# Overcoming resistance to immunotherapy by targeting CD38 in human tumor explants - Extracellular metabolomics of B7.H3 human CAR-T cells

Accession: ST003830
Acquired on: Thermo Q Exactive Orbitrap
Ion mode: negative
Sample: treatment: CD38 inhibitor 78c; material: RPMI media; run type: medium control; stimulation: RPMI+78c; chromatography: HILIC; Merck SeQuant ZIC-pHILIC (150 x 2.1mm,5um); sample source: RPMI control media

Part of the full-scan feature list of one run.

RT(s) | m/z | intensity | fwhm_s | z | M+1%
660 | 142.998 | 8.2e5 | 12 | - | -
660 | 469.203 | 6.8e5 | 16 | 1 | 30
660 | 316.937 | 4.7e5 | 12 | - | -
660 | 114.019 | 4.2e5 | 28 | - | -
660 | 461.057 | 4.1e5 | 9 | - | -
660 | 124.988 | 3.0e5 | 12 | - | -
660 | 257.041 | 2.7e5 | 10 | - | -
660 | 229.035 | 2.6e5 | 17 | - | -
661 | 629.089 | 1.1e6 | 12 | 1 | 16
661 | 257.030 | 4.8e5 | 12 | - | -
661 | 651.071 | 4.1e5 | 9 | - | -
661 | 351.104 | 2.7e5 | 12 | - | -
661 | 281.051 | 2.6e5 | 9 | - | -
661 | 749.050 | 2.4e5 | 12 | - | -
661 | 243.014 | 2.4e5 | 17 | - | -
662 | 362.084 | 1.3e6 | 30 | 1 | 16
662 | 245.030 | 1.3e6 | 12 | 1 | 10
662 | 185.009 | 9.8e5 | 10 | - | -
662 | 394.067 | 4.8e5 | 10 | - | -
662 | 335.073 | 3.5e5 | 13 | - | -
662 | 367.051 | 3.3e5 | 9 | - | -
662 | 198.004 | 3.1e5 | 10 | - | -
662 | 201.040 | 2.6e5 | 8 | - | -
662 | 266.088 | 2.6e5 | 10 | - | -
663 | 531.110 | 2.1e6 | 12 | 1 | 14
663 | 395.063 | 1.6e6 | 10 | 1 | 17
663 | 319.030 | 1.4e6 | 10 | 1 | 12
663 | 149.009 | 7.1e5 | 9 | - | -
663 | 201.004 | 6.9e5 | 12 | - | -
663 | 146.993 | 6.4e5 | 8 | - | -
663 | 371.134 | 3.8e5 | 14 | - | -
663 | 307.030 | 3.6e5 | 12 | - | -
663 | 380.063 | 3.6e5 | 9 | - | -
663 | 186.004 | 3.4e5 | 9 | - | -
663 | 233.030 | 2.3e5 | 20 | - | -
665 | 217.035 | 1.2e6 | 10 | - | -
665 | 455.115 | 6.0e5 | 12 | - | -
665 | 305.062 | 5.6e5 | 12 | - | -
665 | 247.045 | 5.5e5 | 9 | - | -
665 | 439.130 | 4.6e5 | 14 | - | -
665 | 553.093 | 3.7e5 | 10 | - | -
665 | 424.041 | 3.7e5 | 6 | - | -
665 | 476.072 | 3.6e5 | 9 | - | -
665 | 249.061 | 2.8e5 | 9 | - | -
665 | 317.146 | 2.5e5 | 16 | - | -
665 | 171.030 | 2.3e5 | 13 | - | -
666 | 131.082 | 2.5e6 | 13 | 1 | 7
666 | 477.068 | 1.6e6 | 8 | 1 | 15
666 | 425.038 | 1.4e6 | 7 | 1 | 19
666 | 267.107 | 8.2e5 | 12 | - | -
666 | 96.977 | 5.7e5 | 20 | - | -
666 | 671.322 | 5.6e5 | 9 | 1 | 36
666 | 580.258 | 5.5e5 | 69 | - | -
666 | 769.301 | 4.3e5 | 7 | - | -
666 | 138.019 | 2.7e5 | 29 | - | -
666 | 215.114 | 2.3e5 | 15 | - | -
667 | 392.015 | 1.5e6 | 12 | - | -
667 | 406.031 | 5.7e5 | 15 | - | -
667 | 275.135 | 2.9e5 | 13 | - | -
668 | 328.937 | 9.6e5 | 23 | - | -
668 | 469.063 | 7.5e5 | 15 | - | -
668 | 381.048 | 2.5e5 | 21 | - | -
669 | 641.157 | 9.5e5 | 8 | 1 | 23
669 | 346.947 | 6.6e5 | 28 | - | -
669 | 108.045 | 5.2e5 | 92 | - | -
669 | 378.036 | 5.0e5 | 16 | - | -
669 | 405.128 | 2.7e5 | 13 | - | -
669 | 115.076 | 2.5e5 | 273 | - | -
669 | 135.040 | 2.5e5 | 25 | - | -
669 | 468.067 | 2.5e5 | 7 | - | -
670 | 415.036 | 2.3e6 | 16 | 1 | 19
670 | 379.032 | 1.9e6 | 15 | 1 | 17
670 | 543.178 | 1.9e6 | 9 | 1 | 23
670 | 124.040 | 1.7e6 | 167 | - | -
670 | 422.998 | 1.3e6 | 13 | - | -
670 | 217.119 | 4.6e5 | 12 | - | -
671 | 117.019 | 1.4e6 | 12 | - | -
671 | 350.041 | 7.4e5 | 16 | - | -
671 | 163.113 | 3.9e5 | 295 | - | -
671 | 663.138 | 3.8e5 | 10 | - | -
671 | 152.986 | 3.5e5 | 12 | - | -
673 | 307.047 | 1.8e6 | 13 | - | -
673 | 456.992 | 1.6e6 | 13 | 1 | 19
673 | 279.052 | 1.3e6 | 15 | 1 | 10
673 | 145.098 | 8.9e5 | 15 | - | -
673 | 105.757 | 4.6e5 | 13 | - | -
673 | 273.044 | 3.5e5 | 14 | - | -
673 | 72.993 | 2.8e5 | 14 | - | -
673 | 751.205 | 2.4e5 | 9 | - | -
674 | 437.018 | 1.3e6 | 12 | 1 | 16
674 | 278.056 | 4.6e5 | 12 | - | -
674 | 217.976 | 2.4e5 | 13 | - | -
674 | 208.046 | 2.3e5 | 10 | - | -
675 | 135.035 | 1.7e6 | 23 | - | -
675 | 157.011 | 1.0e6 | 21 | - | -
675 | 255.232 | 9.2e5 | 405 | - | -
675 | 326.973 | 7.5e5 | 17 | - | -
675 | 97.029 | 4.7e5 | 62 | - | -
675 | 306.051 | 4.6e5 | 12 | - | -
675 | 161.026 | 3.3e5 | 17 | - | -
676 | 310.988 | 2.2e6 | 28 | 1 | 8
676 | 390.954 | 6.9e5 | 23 | - | -
676 | 134.988 | 2.7e5 | 17 | - | -
676 | 173.129 | 2.3e5 | 14 | - | -
677 | 143.035 | 1.5e6 | 68 | - | -
677 | 183.029 | 3.2e5 | 9 | - | -
677 | 80.965 | 3.1e5 | 211 | - | -
677 | 228.983 | 2.7e5 | 13 | - | -
678 | 156.030 | 1.6e6 | 15 | - | -
678 | 338.072 | 9.8e5 | 15 | - | -
678 | 392.028 | 5.6e5 | 8 | - | -
678 | 220.976 | 4.3e5 | 9 | - | -
678 | 176.020 | 3.8e5 | 10 | - | -
678 | 352.040 | 3.2e5 | 16 | - | -
678 | 200.020 | 3.1e5 | 12 | - | -
680 | 239.003 | 1.0e6 | 31 | - | -
680 | 273.025 | 7.0e5 | 25 | 1 | 15
680 | 201.135 | 6.2e5 | 16 | - | -
680 | 363.068 | 6.0e5 | 14 | - | -
680 | 309.991 | 5.8e5 | 28 | - | -
680 | 231.109 | 5.5e5 | 12 | - | -
680 | 129.038 | 4.6e5 | 34 | - | -
680 | 238.007 | 3.5e5 | 30 | - | -
680 | 313.019 | 3.1e5 | 13 | - | -
680 | 123.902 | 2.9e5 | 59 | - | -
681 | 178.051 | 1.5e6 | 12 | - | -
681 | 99.009 | 5.5e5 | 29 | - | -
681 | 321.046 | 4.3e5 | 12 | - | -
681 | 291.083 | 4.2e5 | 15 | - | -
681 | 136.040 | 4.1e5 | 26 | - | -
682 | 363.037 | 4.5e5 | 16 | - | -
682 | 221.030 | 3.3e5 | 22 | - | -
684 | 228.996 | 1.7e6 | 27 | - | -
684 | 122.967 | 1.4e6 | 7 | - | -
684 | 118.951 | 7.7e5 | 5 | - | -
684 | 158.944 | 7.2e5 | 5 | - | -
684 | 80.012 | 6.9e5 | 5 | - | -
684 | 173.009 | 5.5e5 | 36 | - | -
684 | 103.999 | 4.6e5 | 5 | - | -
684 | 136.962 | 4.2e5 | 5 | - | -
684 | 206.988 | 4.0e5 | 5 | - | -
684 | 348.955 | 3.5e5 | 31 | - | -
685 | 247.045 | 4.2e5 | 12 | - | -
686 | 388.965 | 1.4e6 | 22 | - | -
686 | 425.080 | 6.3e5 | 10 | 1 | 16
686 | 293.051 | 4.6e5 | 26 | - | -
686 | 432.091 | 3.2e5 | 12 | - | -
686 | 179.019 | 3.2e5 | 13 | - | -
686 | 267.035 | 3.1e5 | 14 | - | -
686 | 466.942 | 3.1e5 | 17 | - | -
689 | 201.051 | 7.6e5 | 10 | - | -
690 | 263.040 | 3.1e5 | 35 | - | -
691 | 316.981 | 4.2e5 | 17 | - | -
691 | 275.088 | 3.8e5 | 11 | - | -
691 | 387.969 | 3.7e5 | 20 | - | -
692 | 335.042 | 1.7e6 | 12 | 1 | 12
692 | 341.072 | 6.9e5 | 12 | - | -
692 | 242.961 | 2.9e5 | 34 | - | -
693 | 455.084 | 2.3e6 | 11 | 1 | 16
693 | 368.059 | 1.6e6 | 11 | 1 | 14
693 | 204.999 | 6.5e5 | 14 | - | -
693 | 275.040 | 6.1e5 | 20 | - | -
693 | 334.046 | 4.2e5 | 12 | - | -
693 | 258.920 | 4.1e5 | 42 | - | -
693 | 379.050 | 3.0e5 | 13 | - | -
693 | 185.045 | 3.0e5 | 9 | - | -
695 | 219.562 | 2.6e6 | 13 | 2 | 21
695 | 365.081 | 9.5e5 | 12 | 1 | 20
695 | 257.030 | 8.0e5 | 13 | 1 | 12
695 | 245.030 | 7.7e5 | 15 | 1 | 10
695 | 96.977 | 6.8e5 | 45 | - | -
695 | 454.088 | 5.5e5 | 11 | - | -
695 | 246.991 | 3.3e5 | 15 | - | -
696 | 335.006 | 4.6e5 | 7 | - | -
696 | 222.972 | 4.4e5 | 11 | - | -
697 | 178.982 | 8.7e5 | 12 | - | -
698 | 129.019 | 1.6e6 | 25 | - | -
698 | 232.924 | 1.3e6 | 18 | - | -
698 | 154.947 | 1.1e6 | 41 | - | -
698 | 162.960 | 1.0e6 | 5 | - | -
698 | 122.967 | 5.8e5 | 6 | - | -
698 | 158.944 | 4.8e5 | 5 | - | -
698 | 302.147 | 4.6e5 | 11 | - | -
698 | 173.957 | 4.2e5 | 35 | - | -
698 | 224.915 | 3.7e5 | 6 | - | -
698 | 194.939 | 3.5e5 | 5 | - | -
698 | 194.905 | 3.2e5 | 14 | - | -
698 | 310.902 | 3.0e5 | 8 | - | -
698 | 292.891 | 2.6e5 | 6 | - | -
698 | 174.954 | 2.5e5 | 27 | - | -
699 | 201.004 | 2.3e6 | 13 | 1 | 7
701 | 149.009 | 2.4e6 | 9 | 1 | 4
701 | 300.949 | 7.3e5 | 12 | - | -
701 | 235.045 | 6.0e5 | 26 | 1 | 8
701 | 201.040 | 3.6e5 | 18 | - | -
701 | 291.035 | 2.6e5 | 23 | - | -
701 | 451.072 | 2.4e5 | 15 | - | -
702 | 139.040 | 8.3e5 | 11 | 1 | 9
702 | 263.051 | 4.7e5 | 9 | - | -
702 | 230.996 | 2.7e5 | 13 | - | -
